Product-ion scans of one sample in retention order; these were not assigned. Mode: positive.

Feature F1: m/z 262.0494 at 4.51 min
56.9650 = 17; 97.9912 = 10; 116.0017 = 6; 124.0392 = 6; 138.0540 = 2; 139.0172 = 2; 175.0746 = 2; 177.0907 = 18; 178.0943 = 3; 179.9960 = 4; 187.0747 = 5; 198.0071 = 37; 205.0858 = 17; 206.0888 = 3; 215.0702 = 3; 216.0177 = 100; 217.0208 = 3; 217.0855 = 9; 218.0893 = 2; 219.0651 = 5; 221.0228 = 12; 221.0795 = 4; 233.0804 = 5; 234.0281 = 10; 239.0337 = 17; 243.0655 = 5; 245.0803 = 3; 262.0504 = 3

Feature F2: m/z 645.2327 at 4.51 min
334.9951 = 2; 336.0033 = 15; 345.0160 = 6; 350.0552 = 3; 374.0547 = 4; 392.0657 = 91; 393.0684 = 9; 448.1282 = 100; 449.1313 = 13

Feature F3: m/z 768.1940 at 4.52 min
303.0650 = 4; 336.0045 = 17; 345.0163 = 10; 350.0536 = 2; 374.0558 = 5; 390.0688 = 6; 392.0656 = 100; 393.0691 = 12; 419.0881 = 2; 448.1283 = 58; 449.1314 = 7; 497.0182 = 58; 498.0223 = 11; 515.0278 = 5; 553.0814 = 22; 554.0802 = 5; 571.0907 = 62; 572.0927 = 14

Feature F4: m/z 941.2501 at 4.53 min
334.9944 = 2; 336.0033 = 15; 345.0161 = 6; 350.0552 = 2; 374.0549 = 5; 392.0657 = 100; 393.0684 = 11; 419.0874 = 2; 448.1282 = 61; 449.1313 = 9

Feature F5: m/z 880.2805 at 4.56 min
280.0509 = 3; 334.9962 = 2; 336.0027 = 18; 345.0154 = 6; 374.0544 = 4; 392.0657 = 100; 393.0697 = 11; 448.1283 = 88; 449.1295 = 12; 485.2869 = 3

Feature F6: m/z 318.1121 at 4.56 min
229.0744 = 3; 236.0578 = 4; 254.0694 = 12; 272.0803 = 100; 273.0837 = 7; 277.0852 = 2; 290.0908 = 29; 291.0937 = 2; 295.0960 = 14

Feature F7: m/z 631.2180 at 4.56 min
272.0802 = 5; 278.9815 = 4; 334.9957 = 3; 336.0037 = 14; 336.0404 = 3; 345.0163 = 11; 350.0544 = 2; 360.0399 = 5; 363.0267 = 2; 374.0547 = 3; 378.0500 = 100; 379.0535 = 8; 392.0656 = 66; 393.0692 = 7; 411.2902 = 3; 419.0863 = 2; 433.1646 = 5; 434.1126 = 97; 435.1157 = 11; 448.1284 = 44; 449.1297 = 6

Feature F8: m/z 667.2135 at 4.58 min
163.0238 = 15; 336.0034 = 14; 345.0157 = 6; 374.0553 = 5; 392.0658 = 100; 393.0689 = 9; 419.0896 = 2; 448.1284 = 99; 449.1317 = 12; 470.1109 = 3; 667.2143 = 12

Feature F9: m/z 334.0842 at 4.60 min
121.1010 = 2; 123.0438 = 3; 158.9736 = 11; 163.1114 = 5; 176.9842 = 5; 185.0707 = 14; 195.1375 = 3; 213.0655 = 6; 224.0362 = 2; 252.0304 = 8; 267.1374 = 4; 270.0418 = 79; 271.0447 = 6; 285.1482 = 2; 288.0523 = 83; 289.0553 = 6; 292.9909 = 2; 293.0576 = 100; 293.9926 = 4; 294.0604 = 9; 311.0682 = 22; 334.0837 = 18

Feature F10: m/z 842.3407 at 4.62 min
336.0028 = 14; 345.0167 = 5; 374.0561 = 4; 392.0656 = 100; 393.0695 = 14; 419.0856 = 2; 448.1281 = 96; 449.1319 = 16

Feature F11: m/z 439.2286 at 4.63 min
306.1420 = 2; 362.1051 = 3; 363.1116 = 3; 399.2114 = 1; 403.2098 = 4; 411.2332 = 1; 419.1749 = 46; 420.1780 = 7; 421.2266 = 2; 439.2283 = 100

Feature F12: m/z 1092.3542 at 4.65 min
278.9820 = 2; 334.9949 = 3; 336.0031 = 19; 345.0157 = 8; 350.0549 = 3; 374.0550 = 5; 390.0704 = 2; 392.0654 = 100; 393.0682 = 11; 419.0889 = 2; 448.1279 = 68; 449.1310 = 8

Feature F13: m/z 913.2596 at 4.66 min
334.9950 = 2; 336.0033 = 16; 345.0160 = 6; 350.0552 = 3; 374.0555 = 4; 392.0656 = 100; 393.0685 = 10; 419.1253 = 3; 447.1211 = 7; 448.1281 = 77; 449.1312 = 9; 521.0653 = 5; 537.0612 = 3; 539.0766 = 7; 674.1431 = 13; 675.1460 = 2; 698.1427 = 4; 700.1584 = 2; 716.1542 = 42; 717.1573 = 8

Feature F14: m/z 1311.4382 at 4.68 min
163.0237 = 8; 336.0032 = 11; 345.0157 = 4; 374.0551 = 4; 390.0702 = 2; 392.0655 = 100; 393.0685 = 9; 448.1280 = 88; 449.1310 = 10; 667.2144 = 33; 668.2177 = 5

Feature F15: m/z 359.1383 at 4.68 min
81.0697 = 2; 95.0491 = 2; 123.0437 = 2; 177.0882 = 5; 199.1116 = 4; 205.1197 = 5; 207.0983 = 2; 213.1269 = 3; 236.0575 = 4; 238.0155 = 4; 254.0694 = 12; 272.0802 = 100; 273.0836 = 8; 277.0848 = 7; 278.0495 = 5; 285.1484 = 2; 290.0907 = 30; 291.0933 = 2; 295.0960 = 31; 296.0985 = 3; 313.1063 = 3; 314.1286 = 18; 317.1600 = 4; 318.1118 = 7; 319.0765 = 3; 341.2112 = 2

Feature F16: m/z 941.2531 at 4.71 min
334.9949 = 2; 336.0033 = 16; 345.0159 = 6; 350.0551 = 2; 374.0551 = 4; 392.0655 = 100; 393.0683 = 11; 419.0887 = 2; 448.1280 = 90; 449.1311 = 11

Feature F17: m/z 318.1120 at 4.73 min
236.0580 = 3; 254.0694 = 13; 272.0802 = 100; 273.0835 = 6; 277.0854 = 4; 290.0906 = 28; 295.0960 = 17; 301.0846 = 4; 313.1064 = 2

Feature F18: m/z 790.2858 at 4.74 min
278.9816 = 3; 286.0945 = 8; 334.9952 = 3; 336.0034 = 20; 342.0858 = 10; 345.0158 = 8; 350.0547 = 3; 374.0552 = 5; 391.0567 = 2; 392.0657 = 100; 393.0685 = 12; 448.1282 = 63; 449.1315 = 10

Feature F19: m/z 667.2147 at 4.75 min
163.0238 = 13; 336.0034 = 14; 345.0161 = 6; 350.0541 = 2; 374.0555 = 4; 392.0659 = 100; 393.0687 = 10; 419.0898 = 2; 448.1284 = 94; 449.1316 = 12; 667.2153 = 11

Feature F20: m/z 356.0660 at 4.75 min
69.9290 = 2; 83.0492 = 4; 177.0524 = 4; 194.9593 = 3; 196.9762 = 2; 203.1046 = 4; 212.9717 = 15; 226.9510 = 24; 230.9823 = 8; 235.9874 = 14; 240.9665 = 21; 253.9982 = 100; 255.0011 = 7; 258.9775 = 4; 271.0004 = 3; 272.0088 = 59; 273.0116 = 4; 281.0215 = 2; 281.9929 = 4; 295.0247 = 10; 310.0586 = 3; 328.0711 = 100; 329.0737 = 11

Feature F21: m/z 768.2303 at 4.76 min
261.0907 = 5; 303.1011 = 38; 304.1045 = 5; 392.0663 = 8; 448.1283 = 6; 496.0503 = 2; 497.0551 = 17; 498.0567 = 3; 515.0648 = 2; 553.1177 = 2; 571.1277 = 100; 572.1306 = 21

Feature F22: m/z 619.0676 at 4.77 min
298.0619 = 10; 299.0695 = 12; 315.0647 = 20; 316.0701 = 4; 386.9943 = 3; 392.0664 = 4; 403.9969 = 3; 405.0041 = 2; 448.1277 = 4; 453.0042 = 3; 481.0239 = 2; 508.0115 = 4; 509.0184 = 33; 510.0236 = 6; 544.9950 = 7; 548.0793 = 7; 549.0849 = 4; 565.0806 = 25; 566.0874 = 19; 567.0921 = 3; 601.0577 = 100; 602.0610 = 18; 619.0672 = 52

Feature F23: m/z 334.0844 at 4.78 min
123.0440 = 2; 158.9736 = 9; 163.1115 = 2; 176.9843 = 5; 213.9794 = 2; 252.0306 = 7; 265.9981 = 2; 270.0420 = 68; 271.0449 = 5; 288.0525 = 72; 289.0555 = 6; 292.9864 = 4; 293.0578 = 100; 293.9927 = 7; 294.0606 = 10; 311.0683 = 21; 312.0710 = 2; 334.0841 = 23

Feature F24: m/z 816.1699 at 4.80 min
298.0622 = 6; 299.0697 = 8; 315.0647 = 15; 316.0704 = 4; 392.0667 = 16; 393.0705 = 3; 448.1282 = 13; 449.1333 = 2; 508.0156 = 3; 509.0191 = 25; 510.0218 = 6; 544.9946 = 6; 548.0784 = 6; 549.0856 = 4; 565.0811 = 22; 566.0866 = 18; 567.0940 = 3; 601.0576 = 100; 602.0610 = 21; 619.0670 = 82; 620.0695 = 18

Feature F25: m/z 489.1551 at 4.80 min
180.1016 = 2; 278.9819 = 3; 334.9951 = 4; 336.0034 = 21; 345.0160 = 10; 350.0551 = 4; 374.0551 = 6; 391.0574 = 3; 392.0656 = 100; 393.0684 = 12; 419.0894 = 2; 448.1281 = 75; 449.1312 = 12

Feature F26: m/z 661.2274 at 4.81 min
270.0417 = 9; 278.9822 = 8; 288.0524 = 11; 296.0447 = 24; 296.9929 = 5; 314.0559 = 15; 336.0032 = 12; 353.0546 = 8; 365.0430 = 16; 370.1179 = 81; 371.1217 = 8; 379.0583 = 14; 390.0496 = 24; 392.0661 = 90; 393.0689 = 11; 407.0534 = 13; 408.0609 = 11; 441.2812 = 10; 446.1131 = 8; 448.1285 = 80; 449.1308 = 13; 464.1232 = 100; 465.1248 = 11; 509.0163 = 5; 602.0601 = 12; 603.0599 = 10; 620.0710 = 8; 621.0711 = 6

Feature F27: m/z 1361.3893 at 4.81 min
336.0036 = 13; 392.0656 = 69; 393.0685 = 14; 419.1273 = 9; 447.1208 = 11; 448.1280 = 46; 449.1312 = 12; 521.0658 = 18; 537.0619 = 9; 538.0679 = 10; 539.0765 = 30; 540.0792 = 8; 642.0815 = 8; 674.1433 = 48; 675.1462 = 21; 698.1430 = 14; 699.1479 = 9; 716.1539 = 100; 717.1580 = 58; 718.1622 = 11; 921.1362 = 15; 922.1399 = 10; 950.1774 = 12; 967.1789 = 9; 968.1849 = 17; 969.1899 = 8; 1163.2776 = 21; 1164.2798 = 20

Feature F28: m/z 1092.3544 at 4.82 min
278.9818 = 2; 334.9949 = 3; 336.0032 = 18; 345.0158 = 8; 350.0549 = 3; 374.0552 = 5; 390.0703 = 2; 392.0655 = 100; 393.0682 = 9; 448.1279 = 95; 449.1309 = 11

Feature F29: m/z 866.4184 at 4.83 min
212.9714 = 4; 229.1433 = 4; 230.9822 = 4; 245.0468 = 7; 262.0493 = 3; 280.0755 = 5; 287.0439 = 3; 288.0668 = 4; 292.0754 = 8; 300.0654 = 11; 313.0602 = 6; 325.0602 = 3; 336.0034 = 13; 345.0168 = 4; 349.1454 = 5; 354.1119 = 16; 374.0554 = 4; 392.0659 = 100; 393.0690 = 11; 423.1315 = 3; 424.1409 = 3; 448.1285 = 85; 449.1318 = 10; 472.2112 = 6; 497.1698 = 9; 498.1771 = 9; 519.1923 = 2; 551.2170 = 5

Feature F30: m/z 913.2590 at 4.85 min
334.9947 = 3; 336.0035 = 16; 345.0160 = 6; 350.0548 = 3; 374.0555 = 5; 392.0657 = 100; 393.0685 = 10; 419.1256 = 3; 447.1210 = 7; 448.1281 = 84; 449.1314 = 10; 521.0660 = 5; 537.0613 = 3; 539.0766 = 7; 674.1433 = 12; 698.1430 = 4; 700.1592 = 2; 716.1544 = 46; 717.1570 = 8

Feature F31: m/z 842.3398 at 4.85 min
292.9979 = 4; 336.0038 = 12; 345.0146 = 4; 349.0602 = 5; 374.0559 = 3; 390.0670 = 3; 392.0659 = 98; 393.0688 = 12; 419.0911 = 2; 446.1294 = 3; 448.1284 = 100; 449.1313 = 16; 627.2509 = 2

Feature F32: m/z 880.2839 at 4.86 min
336.0035 = 13; 345.0164 = 6; 350.0554 = 2; 374.0540 = 3; 392.0659 = 100; 393.0691 = 11; 401.0607 = 6; 419.0894 = 2; 448.1284 = 99; 449.1312 = 15

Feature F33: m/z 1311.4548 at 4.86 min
163.0237 = 8; 336.0035 = 11; 345.0161 = 4; 374.0554 = 3; 390.0703 = 3; 392.0657 = 95; 393.0685 = 9; 446.1327 = 2; 448.1282 = 100; 449.1312 = 11; 470.1101 = 2; 667.2146 = 43; 668.2174 = 7

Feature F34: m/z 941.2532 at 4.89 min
334.9950 = 2; 336.0032 = 16; 345.0157 = 6; 350.0549 = 2; 374.0552 = 4; 392.0654 = 100; 393.0682 = 10; 419.0888 = 2; 448.1279 = 95; 449.1310 = 12

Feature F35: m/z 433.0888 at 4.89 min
180.1016 = 3; 212.9716 = 2; 265.9990 = 2; 272.0801 = 3; 278.9820 = 7; 280.0500 = 3; 293.9928 = 5; 322.0626 = 3; 334.9948 = 5; 336.0034 = 26; 336.0456 = 2; 337.0067 = 3; 345.0160 = 17; 346.0200 = 2; 350.0548 = 6; 360.0388 = 2; 363.0265 = 3; 374.0551 = 6; 378.0500 = 23; 384.0595 = 11; 385.0658 = 5; 391.0531 = 2; 392.0656 = 100; 393.0687 = 13; 401.0622 = 14; 402.0699 = 31; 403.0750 = 7; 433.0885 = 39

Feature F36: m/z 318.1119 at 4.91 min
229.0742 = 2; 235.0749 = 3; 236.0576 = 4; 254.0691 = 13; 263.0698 = 3; 272.0802 = 100; 273.0838 = 6; 277.0853 = 4; 290.0906 = 28; 291.0648 = 30; 295.0959 = 20; 313.1067 = 3; 318.1150 = 2

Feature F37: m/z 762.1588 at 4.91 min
334.9954 = 3; 336.0037 = 17; 337.0070 = 2; 345.0164 = 7; 350.0547 = 3; 374.0549 = 5; 391.0567 = 3; 392.0657 = 100; 393.0686 = 28; 394.0727 = 2; 419.1320 = 4; 447.1206 = 8; 448.1282 = 74; 449.1314 = 26; 450.1332 = 3; 503.0530 = 2; 513.0596 = 3; 521.0654 = 8; 537.0615 = 4; 539.0782 = 9; 562.0933 = 3; 565.0547 = 15; 566.0583 = 3; 674.1433 = 13; 675.1458 = 3; 698.1447 = 4; 716.1545 = 38; 717.1581 = 10

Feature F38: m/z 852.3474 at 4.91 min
69.9588 = 7; 185.1325 = 14; 186.1401 = 40; 187.1473 = 10; 307.0129 = 21; 308.1758 = 6; 335.0083 = 15; 336.0058 = 7; 363.0760 = 6; 380.1062 = 7; 390.0660 = 4; 391.0700 = 48; 392.0677 = 58; 393.0732 = 7; 432.0959 = 6; 434.1107 = 4; 437.1639 = 29; 438.1694 = 4; 441.2811 = 5; 448.1282 = 38; 449.1300 = 11; 515.1949 = 5; 565.0760 = 6; 577.2109 = 100; 578.2131 = 20; 595.2191 = 4; 637.2319 = 13; 638.2345 = 6

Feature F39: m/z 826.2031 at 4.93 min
278.9814 = 2; 336.0037 = 15; 345.0167 = 6; 350.0559 = 2; 361.0705 = 16; 362.0735 = 2; 374.0565 = 4; 390.0704 = 2; 391.0674 = 2; 392.0659 = 100; 393.0687 = 17; 448.1282 = 92; 449.1313 = 22; 450.1340 = 3; 528.2049 = 2; 612.0892 = 2

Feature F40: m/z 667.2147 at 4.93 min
163.0237 = 15; 334.9954 = 2; 336.0033 = 14; 345.0161 = 6; 350.0547 = 2; 374.0554 = 4; 392.0657 = 100; 393.0686 = 10; 448.1282 = 91; 449.1314 = 12; 667.2147 = 9

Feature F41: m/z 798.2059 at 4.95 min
263.0697 = 4; 291.0647 = 6; 305.0803 = 13; 336.0034 = 5; 345.0160 = 2; 392.0656 = 34; 393.0687 = 5; 422.0077 = 4; 448.1282 = 29; 449.1310 = 5; 457.0230 = 2; 498.0212 = 2; 499.0338 = 9; 509.0164 = 3; 527.0289 = 15; 528.0322 = 3; 540.0735 = 8; 545.0396 = 3; 554.0925 = 4; 555.0965 = 3; 566.0856 = 2; 582.0848 = 2; 583.0912 = 12; 584.0954 = 3; 601.1019 = 100; 602.1050 = 21; 642.1280 = 3

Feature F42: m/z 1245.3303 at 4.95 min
291.0646 = 3; 305.0802 = 8; 336.0033 = 11; 345.0160 = 4; 374.0553 = 3; 392.0655 = 74; 393.0682 = 8; 448.1280 = 74; 449.1317 = 11; 499.0338 = 8; 509.0172 = 3; 527.0289 = 15; 540.0733 = 9; 554.0912 = 6; 555.0960 = 4; 582.0838 = 7; 583.0908 = 15; 584.0953 = 3; 600.0964 = 7; 601.1015 = 100; 602.1047 = 18; 642.1273 = 5; 700.1589 = 3; 797.1971 = 4; 833.1064 = 3; 851.1162 = 4; 1048.2233 = 9; 1049.2261 = 3

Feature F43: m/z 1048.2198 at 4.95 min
303.0648 = 16; 331.0594 = 55; 392.0656 = 53; 402.9893 = 14; 420.9998 = 17; 448.1280 = 32; 449.1357 = 30; 512.0799 = 14; 522.0635 = 13; 536.0849 = 16; 539.0750 = 13; 540.0732 = 19; 554.0884 = 64; 555.0936 = 23; 564.0729 = 44; 572.0989 = 79; 573.1014 = 16; 582.0832 = 100; 583.0888 = 33; 600.0941 = 59; 601.0992 = 27; 654.0114 = 17; 700.1588 = 79; 701.1609 = 15; 833.1072 = 37; 851.1163 = 88; 852.1184 = 23; 1048.2242 = 49

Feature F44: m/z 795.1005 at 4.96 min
263.0699 = 24; 287.0699 = 5; 291.0647 = 13; 305.0802 = 20; 315.0644 = 7; 374.9940 = 12; 376.0011 = 6; 386.9938 = 4; 389.9806 = 5; 392.0655 = 7; 393.0051 = 7; 394.0125 = 8; 402.9882 = 5; 403.9978 = 4; 405.0048 = 7; 417.9761 = 10; 420.9995 = 4; 422.0079 = 6; 423.0144 = 4; 448.1284 = 5; 672.0485 = 6; 675.0338 = 6; 689.0508 = 5; 690.0573 = 5; 736.0645 = 11; 754.0739 = 100; 755.0766 = 27; 795.1006 = 11

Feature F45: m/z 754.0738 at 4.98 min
263.0699 = 35; 287.0706 = 8; 291.0652 = 18; 305.0801 = 25; 315.0647 = 13; 374.9937 = 23; 376.0024 = 9; 386.9950 = 9; 389.9818 = 6; 390.9902 = 7; 392.0660 = 44; 393.0078 = 13; 393.0651 = 13; 394.0123 = 9; 402.9909 = 7; 403.9969 = 6; 405.0029 = 11; 417.9757 = 15; 420.9987 = 8; 448.1280 = 32; 449.1324 = 12; 672.0507 = 9; 675.0387 = 10; 689.0567 = 6; 690.0632 = 6; 700.0444 = 6; 736.0665 = 17; 754.0771 = 100

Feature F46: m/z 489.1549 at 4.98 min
278.9819 = 4; 293.9925 = 2; 334.9951 = 3; 336.0032 = 21; 345.0158 = 10; 350.0548 = 4; 374.0551 = 6; 391.0573 = 3; 392.0654 = 100; 393.0683 = 11; 448.1279 = 77; 449.1311 = 9

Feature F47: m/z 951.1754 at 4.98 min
263.0698 = 10; 291.0647 = 7; 305.0800 = 10; 374.9942 = 6; 392.0654 = 7; 393.0041 = 3; 394.0118 = 4; 405.0050 = 4; 417.9763 = 5; 422.0079 = 3; 448.1282 = 8; 499.0331 = 4; 527.0303 = 6; 540.0740 = 5; 583.0909 = 9; 601.1017 = 80; 602.1052 = 14; 642.1284 = 12; 647.0407 = 4; 672.0491 = 5; 675.0357 = 6; 689.0480 = 4; 690.0545 = 4; 700.0427 = 4; 736.0647 = 11; 754.0737 = 100; 755.0762 = 23; 795.1013 = 12

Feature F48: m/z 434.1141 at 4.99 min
180.1017 = 4; 226.9508 = 4; 230.9821 = 3; 278.9820 = 11; 279.9863 = 3; 280.0495 = 3; 293.9929 = 6; 334.9953 = 8; 336.0037 = 36; 336.0418 = 7; 337.0070 = 12; 345.0162 = 29; 346.0193 = 10; 350.0548 = 7; 351.0578 = 3; 360.0389 = 9; 363.0263 = 3; 374.0548 = 6; 375.0577 = 3; 378.0501 = 100; 379.0533 = 13; 392.0657 = 98; 393.0686 = 54; 394.0707 = 6; 401.0623 = 4; 402.0686 = 9; 403.0739 = 6; 434.1133 = 73

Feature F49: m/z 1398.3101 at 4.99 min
263.0700 = 5; 291.0648 = 4; 305.0803 = 9; 336.0034 = 3; 392.0657 = 25; 422.0078 = 3; 448.1282 = 23; 449.1316 = 3; 499.0340 = 8; 527.0289 = 16; 540.0734 = 9; 554.0914 = 7; 555.0950 = 4; 582.0840 = 8; 583.0909 = 17; 584.0955 = 3; 600.0950 = 21; 601.1017 = 100; 602.1050 = 15; 642.1273 = 5; 736.0652 = 4; 754.0737 = 23; 755.0779 = 5; 833.1072 = 8; 851.1161 = 5; 950.1783 = 3; 1048.2234 = 8; 1201.1960 = 4

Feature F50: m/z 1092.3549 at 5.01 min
278.9816 = 2; 334.9949 = 3; 336.0030 = 17; 345.0156 = 7; 350.0546 = 3; 374.0549 = 5; 392.0652 = 94; 393.0679 = 10; 448.1276 = 100; 449.1306 = 13

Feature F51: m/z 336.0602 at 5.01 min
210.9763 = 24; 212.9716 = 19; 213.9793 = 15; 224.9556 = 39; 226.9509 = 22; 228.9866 = 11; 229.9593 = 11; 230.9821 = 25; 231.9898 = 8; 233.9919 = 9; 238.9710 = 100; 256.9819 = 17; 265.9982 = 42; 270.0422 = 10; 271.0449 = 24; 272.0804 = 10; 278.9819 = 13; 279.9939 = 23; 288.0526 = 10; 289.0554 = 23; 292.9848 = 14; 293.0572 = 8; 293.9929 = 97; 294.0607 = 36; 294.9949 = 12; 295.0609 = 10; 308.0085 = 10; 312.0037 = 10

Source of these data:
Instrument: Q Exactive
Extract: ethyl acetate
Run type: standard
Method: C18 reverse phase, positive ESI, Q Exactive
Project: Chemical and Genetic Fungal Diversity
